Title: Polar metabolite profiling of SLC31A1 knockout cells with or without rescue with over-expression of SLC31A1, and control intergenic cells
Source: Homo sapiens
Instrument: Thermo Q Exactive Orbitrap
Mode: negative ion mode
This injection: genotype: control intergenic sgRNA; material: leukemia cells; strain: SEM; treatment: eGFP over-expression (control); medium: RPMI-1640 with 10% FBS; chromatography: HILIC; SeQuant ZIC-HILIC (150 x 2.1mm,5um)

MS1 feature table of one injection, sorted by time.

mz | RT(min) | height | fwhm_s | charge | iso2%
501.199 | 2.18 | 2.4e6 | 6 | 1 | -
571.158 | 2.18 | 1.3e6 | 6 | 1 | -
559.158 | 2.18 | 1.2e6 | 6 | 1 | -
646.986 | 2.18 | 1.1e6 | 13 | 1 | 17
573.231 | 2.18 | 1.0e6 | 8 | 1 | -
611.084 | 2.18 | 8.5e5 | 7 | - | -
536.045 | 2.18 | 8.1e5 | 7 | 1 | -
529.998 | 2.18 | 7.8e5 | 7 | 1 | -
241.144 | 2.18 | 7.7e5 | 5 | - | -
123.902 | 2.18 | 7.6e5 | 50 | - | -
466.085 | 2.18 | 7.0e5 | 10 | 1 | -
185.027 | 2.18 | 3.8e5 | 18 | - | -
531.087 | 2.18 | 3.5e5 | 5 | - | -
237.134 | 2.18 | 3.5e5 | 6 | - | -
417.166 | 2.18 | 3.3e5 | 6 | - | -
82.041 | 2.18 | 3.1e5 | 19 | - | -
149.061 | 2.18 | 3.0e5 | 19 | - | -
562.972 | 2.18 | 3.0e5 | 10 | - | -
375.175 | 2.18 | 2.7e5 | 8 | - | -
525.086 | 2.18 | 2.6e5 | 10 | - | -
680.197 | 2.18 | 2.6e5 | 5 | - | -
561.231 | 2.20 | 4.2e5 | 6 | - | -
643.191 | 2.20 | 3.5e5 | 8 | 1 | -
187.007 | 2.21 | 9.6e5 | 13 | - | -
487.183 | 2.21 | 5.2e5 | 7 | - | -
153.016 | 2.21 | 3.4e5 | 10 | - | -
179.056 | 2.21 | 3.1e5 | 14 | - | -
200.002 | 2.21 | 2.9e5 | 14 | - | -
421.017 | 2.21 | 2.7e5 | 7 | - | -
105.936 | 2.23 | 2.9e5 | 26 | - | -
396.947 | 2.23 | 2.7e5 | 16 | - | -
377.012 | 2.26 | 1.2e6 | 13 | - | -
577.027 | 2.26 | 5.8e5 | 14 | 1 | -
178.999 | 2.26 | 4.1e5 | 11 | - | -
156.012 | 2.29 | 4.6e5 | 24 | - | -
123.010 | 2.29 | 3.9e5 | 14 | - | -
154.022 | 2.29 | 3.9e5 | 14 | - | -
398.994 | 2.29 | 3.4e5 | 12 | 1 | 5
201.981 | 2.29 | 2.8e5 | 13 | - | -
232.924 | 2.29 | 2.7e5 | 4 | - | -
548.996 | 2.32 | 1.3e6 | 14 | 1 | 12
135.056 | 2.32 | 7.0e5 | 27 | - | -
216.992 | 2.32 | 5.2e5 | 94 | - | -
207.012 | 2.32 | 3.6e5 | 16 | - | -
194.906 | 2.32 | 2.7e5 | 22 | - | -
201.972 | 2.34 | 1.7e6 | 19 | 1 | -
445.173 | 2.34 | 3.5e5 | 9 | - | -
152.035 | 2.34 | 3.1e5 | 16 | - | -
192.998 | 2.34 | 2.7e5 | 13 | - | -
125.988 | 2.37 | 2.8e6 | 18 | 1 | 39
197.012 | 2.37 | 2.2e6 | 19 | 1 | -
182.046 | 2.37 | 1.0e6 | 19 | - | -
93.035 | 2.37 | 5.6e5 | 11 | - | -
141.982 | 2.37 | 5.1e5 | 18 | - | -
515.131 | 2.39 | 3.7e5 | 34 | - | -
156.989 | 2.40 | 2.0e6 | 16 | - | -
162.039 | 2.40 | 1.3e6 | 18 | - | -
222.993 | 2.40 | 2.7e5 | 3 | - | -
336.996 | 2.40 | 2.6e5 | 13 | - | -
123.010 | 2.42 | 6.8e5 | 8 | - | -
213.964 | 2.45 | 4.3e5 | 11 | - | -
194.006 | 2.45 | 3.5e5 | 10 | - | -
222.993 | 2.45 | 2.9e5 | 3 | - | -
130.931 | 2.45 | 2.8e5 | 35 | - | -
789.548 | 2.45 | 2.6e5 | 26 | - | -
209.990 | 2.48 | 7.8e5 | 16 | - | -
203.002 | 2.48 | 3.6e5 | 11 | - | -
527.132 | 2.48 | 2.7e5 | 25 | 1 | -
115.051 | 2.50 | 1.3e6 | 18 | - | -
199.007 | 2.50 | 9.8e5 | 24 | - | -
123.010 | 2.50 | 8.6e5 | 10 | - | -
148.987 | 2.50 | 7.7e5 | 8 | - | -
443.100 | 2.50 | 5.9e5 | 19 | 1 | -
192.998 | 2.50 | 4.6e5 | 13 | - | -
303.142 | 2.50 | 4.3e5 | 20 | - | -
178.983 | 2.53 | 1.3e6 | 13 | - | -
168.012 | 2.53 | 3.6e5 | 19 | - | -
124.051 | 2.53 | 2.7e5 | 26 | - | -
271.116 | 2.55 | 3.7e5 | 25 | - | -
172.991 | 2.56 | 1.8e6 | 11 | - | -
160.897 | 2.56 | 1.5e6 | 13 | - | -
162.894 | 2.56 | 1.4e6 | 13 | - | -
151.040 | 2.56 | 1.1e6 | 11 | - | -
232.924 | 2.56 | 4.4e5 | 4 | - | -
116.014 | 2.56 | 2.6e5 | 8 | - | -
76.970 | 2.58 | 1.8e6 | 22 | - | -
80.965 | 2.58 | 1.7e6 | 18 | - | -
120.901 | 2.58 | 1.4e6 | 11 | - | -
164.891 | 2.58 | 5.3e5 | 11 | - | -
222.993 | 2.58 | 4.4e5 | 10 | - | -
384.886 | 2.58 | 3.8e5 | 11 | - | -
386.883 | 2.58 | 3.0e5 | 12 | - | -
178.928 | 2.58 | 2.9e5 | 11 | - | -
236.105 | 2.58 | 2.8e5 | 12 | - | -
170.991 | 2.58 | 2.7e5 | 21 | - | -
78.011 | 2.58 | 2.6e5 | 18 | - | -
148.999 | 2.61 | 7.0e5 | 13 | - | -
139.015 | 2.61 | 3.2e5 | 58 | - | -
121.998 | 2.61 | 3.1e5 | 10 | - | -
136.016 | 2.61 | 2.7e5 | 8 | - | -
446.997 | 2.63 | 3.3e5 | 6 | - | -
137.024 | 2.64 | 5.3e5 | 14 | - | -
549.970 | 2.64 | 4.6e5 | 21 | - | -
74.991 | 2.64 | 4.4e5 | 11 | - | -
515.981 | 2.64 | 3.1e5 | 12 | 1 | -
171.012 | 2.66 | 1.9e6 | 18 | - | -
92.022 | 2.66 | 3.2e5 | 13 | - | -
138.986 | 2.66 | 3.1e5 | 18 | - | -
93.001 | 2.66 | 3.0e5 | 14 | - | -
178.984 | 2.69 | 1.5e6 | 18 | - | -
148.987 | 2.69 | 7.9e5 | 16 | - | -
179.002 | 2.69 | 6.0e5 | 18 | - | -
194.006 | 2.69 | 4.6e5 | 10 | - | -
80.012 | 2.69 | 4.0e5 | 82 | - | -
151.001 | 2.69 | 3.8e5 | 21 | - | -
258.921 | 2.69 | 3.0e5 | 19 | - | -
122.995 | 2.72 | 1.8e6 | 82 | - | -
178.999 | 2.72 | 8.9e5 | 37 | - | -
322.907 | 2.72 | 8.3e5 | 34 | - | -
83.014 | 2.72 | 6.7e5 | 10 | - | -
179.055 | 2.72 | 4.6e5 | 16 | - | -
166.985 | 2.72 | 3.1e5 | 27 | - | -
222.991 | 2.72 | 2.8e5 | 5 | - | -
400.966 | 2.74 | 2.6e5 | 8 | - | -
123.010 | 2.74 | 8.9e5 | 5 | - | -
149.000 | 2.74 | 8.4e5 | 29 | - | -
398.970 | 2.74 | 7.1e5 | 20 | - | -
222.993 | 2.74 | 5.1e5 | 5 | - | -
131.071 | 2.77 | 3.2e5 | 11 | - | -
389.986 | 2.77 | 3.1e5 | 16 | - | -
172.958 | 2.80 | 1.6e6 | 10 | - | -
139.007 | 2.80 | 9.8e5 | 8 | - | -
133.994 | 2.80 | 6.9e5 | 43 | - | -
121.998 | 2.80 | 3.6e5 | 13 | - | -
221.946 | 2.80 | 3.5e5 | 5 | - | -
484.927 | 2.80 | 3.0e5 | 5 | - | -
150.997 | 2.80 | 3.0e5 | 22 | - | -
371.060 | 2.80 | 2.9e5 | 14 | 1 | -
222.967 | 2.80 | 2.8e5 | 8 | - | -
151.005 | 2.82 | 1.9e6 | 81 | - | -
136.994 | 2.82 | 1.5e6 | 85 | - | -
192.067 | 2.82 | 1.4e6 | 39 | - | -
549.951 | 2.82 | 9.2e5 | 19 | 1 | 20
124.003 | 2.82 | 8.8e5 | 61 | - | -
121.983 | 2.82 | 8.3e5 | 64 | - | -
232.924 | 2.82 | 5.8e5 | 5 | - | -
135.002 | 2.82 | 5.1e5 | 56 | - | -
222.993 | 2.82 | 5.0e5 | 5 | - | -
151.993 | 2.82 | 4.9e5 | 51 | - | -
134.047 | 2.82 | 4.6e5 | 82 | - | -
446.997 | 2.82 | 4.0e5 | 21 | - | -
262.974 | 2.82 | 3.7e5 | 18 | - | -
306.966 | 2.82 | 3.5e5 | 13 | - | -
111.020 | 2.82 | 2.6e5 | 43 | - | -
128.008 | 2.85 | 1.2e6 | 14 | - | -
343.148 | 2.85 | 5.7e5 | 39 | 1 | -
192.998 | 2.85 | 5.6e5 | 8 | - | -
218.984 | 2.85 | 2.6e5 | 16 | - | -
222.014 | 2.85 | 2.6e5 | 7 | - | -
126.011 | 2.88 | 3.6e6 | 18 | - | -
171.005 | 2.88 | 2.0e6 | 18 | - | -
95.980 | 2.88 | 1.1e6 | 70 | - | -
154.963 | 2.88 | 5.7e5 | 8 | - | -
105.019 | 2.88 | 5.5e5 | 16 | - | -
194.046 | 2.88 | 4.2e5 | 19 | - | -
195.012 | 2.88 | 3.3e5 | 14 | - | -
241.119 | 2.88 | 2.6e5 | 14 | - | -
170.990 | 2.88 | 2.6e5 | 8 | - | -
139.007 | 2.90 | 1.5e6 | 6 | - | -
179.988 | 2.90 | 1.3e6 | 50 | - | -
101.061 | 2.90 | 1.1e6 | 30 | - | -
118.030 | 2.90 | 5.8e5 | 69 | - | -
81.046 | 2.90 | 3.8e5 | 22 | - | -
245.039 | 2.90 | 2.8e5 | 8 | - | -
165.997 | 2.93 | 1.7e6 | 81 | - | -
178.984 | 2.93 | 1.5e6 | 14 | - | -
209.002 | 2.93 | 1.4e6 | 59 | - | -
232.924 | 2.93 | 9.8e5 | 3 | - | -
96.977 | 2.93 | 7.8e5 | 8 | - | -
194.006 | 2.93 | 6.1e5 | 10 | - | -
131.036 | 2.93 | 4.7e5 | 24 | - | -
221.022 | 2.93 | 4.7e5 | 41 | - | -
148.052 | 2.93 | 4.2e5 | 6 | - | -
586.982 | 2.93 | 3.9e5 | 16 | - | -
157.052 | 2.93 | 3.7e5 | 6 | - | -
383.057 | 2.93 | 3.5e5 | 5 | - | -
153.022 | 2.93 | 3.4e5 | 6 | - | -
121.004 | 2.93 | 3.3e5 | 6 | - | -
239.060 | 2.93 | 3.0e5 | 4 | - | -
269.039 | 2.93 | 3.0e5 | 10 | - | -
236.105 | 2.93 | 2.9e5 | 8 | - | -
508.894 | 2.93 | 2.8e5 | 5 | - | -
130.041 | 2.93 | 2.7e5 | 21 | - | -
130.017 | 2.93 | 2.6e5 | 30 | - | -
149.994 | 2.96 | 9.4e5 | 53 | - | -
100.986 | 2.96 | 8.2e5 | 96 | - | -
115.040 | 2.96 | 5.7e5 | 14 | - | -
491.884 | 2.96 | 5.6e5 | 43 | - | -
123.056 | 2.96 | 5.1e5 | 32 | - | -
139.975 | 2.96 | 3.0e5 | 27 | - | -
